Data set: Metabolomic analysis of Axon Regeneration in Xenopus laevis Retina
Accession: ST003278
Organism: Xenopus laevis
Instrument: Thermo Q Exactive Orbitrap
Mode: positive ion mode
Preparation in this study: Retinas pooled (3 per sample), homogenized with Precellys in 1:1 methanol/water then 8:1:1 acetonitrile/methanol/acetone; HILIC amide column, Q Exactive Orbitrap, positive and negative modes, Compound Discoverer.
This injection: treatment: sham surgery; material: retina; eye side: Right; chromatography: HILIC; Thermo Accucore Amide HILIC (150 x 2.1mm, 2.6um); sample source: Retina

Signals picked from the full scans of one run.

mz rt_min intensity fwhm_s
132.102 1.88 1.4e6 5
118.123 1.88 1.4e6 4
409.182 1.88 1.3e6 4
321.130 1.88 1.3e6 5
212.149 1.88 1.3e6 4
228.268 1.88 1.3e6 5
203.175 1.88 1.2e6 4
393.208 1.88 1.2e6 5
453.208 1.88 1.2e6 4
318.278 1.88 1.1e6 5
277.104 1.88 1.1e6 5
326.377 1.88 1.1e6 5
103.095 1.88 1.1e6 5
155.144 1.88 1.0e6 5
141.138 1.88 1.0e6 4
116.107 1.88 1.0e6 4
497.234 1.88 9.8e5 5
314.304 1.88 9.7e5 4
337.145 1.88 9.7e5 4
597.338 1.88 9.6e5 5
296.294 1.88 9.5e5 5
81.045 1.88 9.5e5 5
312.289 1.88 9.5e5 5
393.285 1.88 9.4e5 5
631.299 1.88 9.4e5 5
587.273 1.88 9.3e5 5
208.117 1.88 9.2e5 4
277.113 1.88 9.2e5 5
139.050 1.88 8.9e5 4
195.122 1.88 8.5e5 5
69.045 1.88 8.3e5 5
160.133 1.88 8.3e5 4
361.365 1.88 8.2e5 5
102.128 1.88 8.2e5 5
330.226 1.88 8.0e5 4
320.288 1.88 7.8e5 5
541.261 1.88 7.8e5 4
348.325 1.88 7.8e5 4
527.273 1.88 7.6e5 4
270.278 1.88 7.4e5 5
123.079 1.88 7.2e5 5
106.046 1.88 7.2e5 7
100.112 1.88 7.1e5 5
433.283 1.88 6.9e5 4
123.055 1.88 6.8e5 4
313.320 1.88 6.8e5 4
119.118 1.88 6.7e5 5
111.092 1.88 6.6e5 4
675.325 1.88 6.6e5 5
368.424 1.88 6.3e5 4
233.078 1.88 6.2e5 5
389.256 1.88 6.2e5 4
354.148 1.88 6.1e5 5
320.294 1.88 6.1e5 4
87.092 1.88 6.0e5 5
328.232 1.88 6.0e5 4
611.373 1.88 5.9e5 4
742.448 1.88 5.8e5 4
81.988 1.88 5.8e5 6
240.180 1.88 5.6e5 4
215.125 1.88 5.3e5 5
220.090 1.88 5.3e5 4
342.101 1.88 5.3e5 5
121.016 1.88 5.2e5 5
440.409 1.88 5.1e5 4
366.291 1.88 4.9e5 5
655.399 1.88 4.9e5 4
271.274 1.88 4.9e5 4
521.335 1.88 4.9e5 6
239.148 1.88 4.9e5 5
398.240 1.88 4.5e5 6
763.378 1.88 4.5e5 4
173.078 1.88 4.4e5 5
102.055 1.88 4.3e5 10
443.333 1.88 4.2e5 4
258.278 1.88 4.2e5 5
571.299 1.88 4.2e5 5
195.149 1.88 4.1e5 5
525.287 1.88 4.0e5 5
523.321 1.88 4.0e5 4
434.266 1.88 3.9e5 4
308.242 1.88 3.9e5 4
729.417 1.88 3.9e5 5
114.128 1.88 3.7e5 5
91.054 1.88 3.7e5 4
285.327 1.88 3.6e5 12
330.314 1.88 3.6e5 5
589.270 1.88 3.5e5 7
432.237 1.88 3.2e5 6
642.368 1.88 3.1e5 4
328.138 1.88 3.1e5 4
101.108 1.88 3.0e5 6
556.440 1.88 3.0e5 4
477.342 1.88 3.0e5 8
416.284 1.88 2.9e5 5
245.128 1.88 2.8e5 4
773.443 1.88 2.7e5 5
614.482 1.88 2.7e5 5
454.373 1.88 2.6e5 6
461.347 1.88 2.6e5 8
286.273 1.88 2.5e5 5
179.063 1.88 2.5e5 7
544.251 1.88 2.5e5 7
498.399 1.88 2.4e5 4
796.539 1.88 2.4e5 6
360.237 1.88 2.4e5 6
479.094 1.88 2.4e5 14
380.336 1.88 2.3e5 7
659.582 1.88 2.2e5 7
429.372 1.88 2.2e5 5
450.289 1.88 2.1e5 6
342.211 1.88 2.1e5 4
569.344 1.88 2.1e5 4
482.264 1.88 2.0e5 4
440.357 1.88 2.0e5 14
438.238 1.88 2.0e5 4
787.478 1.88 2.0e5 6
328.320 1.88 2.0e5 12
744.445 1.88 1.9e5 6
389.250 1.88 1.9e5 5
459.328 1.88 1.9e5 19
358.258 1.88 1.9e5 5
582.368 1.88 1.8e5 5
484.250 1.88 1.8e5 8
658.508 1.88 1.7e5 4
540.446 1.88 1.7e5 7
210.133 1.88 1.7e5 7
366.320 1.88 1.6e5 5
604.352 1.88 1.5e5 6
460.310 1.88 1.5e5 6
155.144 1.98 1.4e6 4
195.122 1.98 1.4e6 4
301.074 1.98 1.3e6 4
203.175 1.98 1.2e6 4
116.107 1.98 1.2e6 3
321.130 1.98 1.2e6 4
365.156 1.98 1.2e6 6
337.145 1.98 1.2e6 4
144.982 1.98 1.2e6 4
212.149 1.98 1.1e6 4
326.377 1.98 1.1e6 6
119.118 1.98 1.0e6 4
277.104 1.98 1.0e6 4
277.113 1.98 1.0e6 6
123.055 1.98 9.9e5 4
318.278 1.98 9.7e5 6
196.206 1.98 9.5e5 6
173.078 1.98 9.4e5 4
215.125 1.98 9.4e5 4
270.278 1.98 9.2e5 6
233.078 1.98 8.7e5 4
153.138 1.98 8.6e5 4
239.148 1.98 8.4e5 4
182.190 1.98 8.4e5 6
296.294 1.98 8.2e5 6
160.133 1.98 8.2e5 4
132.003 1.98 7.9e5 4
453.208 1.98 7.7e5 6
313.320 1.98 7.6e5 6
111.092 1.98 7.4e5 6
312.289 1.98 7.1e5 6
130.159 1.98 7.0e5 4
240.180 1.98 6.9e5 4
220.090 1.98 6.9e5 4
393.285 1.98 6.9e5 6
330.226 1.98 6.6e5 6
90.977 1.98 6.6e5 3
242.284 1.98 6.4e5 6
126.128 1.98 6.2e5 4
195.149 1.98 5.8e5 4
641.364 1.98 5.8e5 6
285.289 1.98 5.7e5 6
146.980 1.98 5.5e5 6
127.123 1.98 5.5e5 4
251.185 1.98 5.4e5 6
148.096 1.98 5.1e5 4
320.294 1.98 5.1e5 6
483.247 1.98 5.0e5 8
188.164 1.98 5.0e5 4
271.274 1.98 4.9e5 6
91.054 1.98 4.9e5 4
313.198 1.98 4.7e5 6
173.107 1.98 4.7e5 4
371.091 1.98 4.6e5 6
158.154 1.98 4.6e5 4
460.268 1.98 4.5e5 6
299.305 1.98 4.4e5 6
340.320 1.98 4.3e5 12
121.974 1.98 4.3e5 4
719.351 1.98 4.2e5 9
190.086 1.98 4.1e5 4
258.278 1.98 4.1e5 6
398.240 1.98 3.9e5 7
140.068 1.98 3.9e5 6
172.169 1.98 3.8e5 6
150.127 1.98 3.7e5 4
368.351 1.98 3.7e5 6
186.185 1.98 3.7e5 6
114.128 1.98 3.7e5 6
206.102 1.98 3.7e5 4
